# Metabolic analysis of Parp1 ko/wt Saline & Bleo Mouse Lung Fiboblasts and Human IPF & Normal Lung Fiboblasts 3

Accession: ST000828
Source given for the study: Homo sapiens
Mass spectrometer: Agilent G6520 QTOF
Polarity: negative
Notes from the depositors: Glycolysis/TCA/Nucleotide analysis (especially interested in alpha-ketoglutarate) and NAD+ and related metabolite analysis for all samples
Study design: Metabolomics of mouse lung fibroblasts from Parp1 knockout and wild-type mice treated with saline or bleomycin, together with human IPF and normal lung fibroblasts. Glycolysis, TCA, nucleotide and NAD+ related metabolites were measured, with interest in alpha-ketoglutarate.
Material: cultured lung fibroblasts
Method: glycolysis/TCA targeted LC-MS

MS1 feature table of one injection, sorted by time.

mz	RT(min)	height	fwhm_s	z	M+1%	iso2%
858.968	1.65	4.6e2	9	-	-	-
223.024	1.66	1.1e3	18	-	-	-
404.312	1.66	1.0e3	6	-	-	-
418.324	1.66	8.8e2	17	-	-	-
427.359	1.66	8.6e2	6	-	-	-
403.317	1.66	6.9e2	5	-	-	-
417.070	1.68	8.0e2	26	-	-	-
969.002	1.68	7.5e2	22	-	-	-
152.934	1.68	5.4e2	11	-	-	-
960.977	1.69	5.4e2	10	-	-	-
249.972	1.69	4.9e2	9	-	-	-
211.067	1.71	5.1e2	14	-	-	-
208.069	1.73	1.1e3	17	-	-	-
286.915	1.73	8.1e2	9	-	-	-
305.020	1.73	7.3e2	8	-	-	-
136.890	1.74	9.0e2	17	-	-	-
276.050	1.74	7.2e2	20	-	-	-
388.132	1.74	6.3e2	9	-	-	-
288.908	1.74	5.8e2	18	-	-	-
174.990	1.74	5.8e2	10	-	-	-
450.103	1.74	5.0e2	13	-	-	-
195.813	1.76	4.9e2	7	-	-	-
347.088	1.76	4.6e2	10	-	-	-
195.809	1.78	9.9e2	8	-	-	-
136.935	1.78	6.0e2	55	-	-	-
211.063	1.78	5.8e2	17	-	-	-
253.018	1.78	4.8e2	13	-	-	-
329.093	1.78	4.7e2	12	-	-	-
661.373	1.78	4.7e2	27	-	-	-
339.029	1.79	9.9e2	17	-	-	-
269.247	1.79	6.8e2	28	-	-	-
288.911	1.79	6.8e2	15	-	-	-
192.068	1.79	5.0e2	22	-	-	-
241.214	1.81	1.0e3	11	-	-	-
263.052	1.81	9.1e2	13	-	-	-
177.042	1.81	8.0e2	5	-	-	-
423.090	1.81	6.9e2	10	-	-	-
437.105	1.81	4.5e2	15	-	-	-
136.931	1.83	4.7e2	11	-	-	-
197.808	1.84	9.5e2	19	-	-	-
